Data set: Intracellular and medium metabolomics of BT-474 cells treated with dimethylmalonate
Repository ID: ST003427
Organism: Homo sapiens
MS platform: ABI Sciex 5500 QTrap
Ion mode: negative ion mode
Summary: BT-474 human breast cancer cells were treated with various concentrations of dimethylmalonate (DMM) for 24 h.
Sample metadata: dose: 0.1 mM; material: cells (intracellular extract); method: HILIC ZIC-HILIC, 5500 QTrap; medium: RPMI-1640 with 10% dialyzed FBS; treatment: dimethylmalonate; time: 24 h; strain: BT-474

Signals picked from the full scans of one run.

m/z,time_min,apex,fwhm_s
73.033,6.92,3.8e5,12
88.040,6.94,6.7e5,7
408.011,6.94,2.4e3,6
88.040,7.02,5.1e5,6
71.014,7.02,2.9e4,8
78.960,7.04,3.5e3,6
78.960,7.19,1.2e4,4
120.012,7.21,1.3e4,15
78.960,7.23,1.1e4,8
408.011,7.23,3.9e3,7
78.960,7.25,1.1e4,14
78.960,7.28,8.7e3,4
74.007,7.28,4.7e3,13
78.960,7.34,7.8e3,5
408.011,7.38,2.6e3,8
78.960,7.41,5.8e3,14
115.004,7.47,1.0e7,12
71.014,7.47,5.8e6,11
71.014,7.47,1.3e6,12
408.011,7.54,6.5e3,15
408.011,7.59,9.0e3,5
78.960,7.59,2.4e3,5
408.011,7.91,1.3e4,4
87.009,7.93,1.7e4,16
408.011,7.93,1.6e4,5
426.020,7.93,7.0e3,12
408.011,8.00,1.1e4,4
78.960,8.00,2.9e3,9
408.011,8.04,6.4e3,5
78.960,8.28,2.2e3,11
78.960,8.32,2.7e3,14
408.011,8.43,6.1e2,8
78.960,8.67,3.2e3,4
111.009,8.76,1.0e7,26
173.009,8.76,1.5e6,17
78.960,8.81,3.4e3,4
408.011,8.83,5.1e2,5
78.960,8.86,4.8e3,10
78.960,8.96,3.2e3,8
408.011,9.02,4.1e2,6
78.960,9.19,1.1e3,10
78.960,9.57,1.5e3,10
131.083,12.78,4.0e6,20
156.078,12.78,2.7e5,17
131.083,15.00,4.2e3,10
156.078,15.06,2.5e2,10
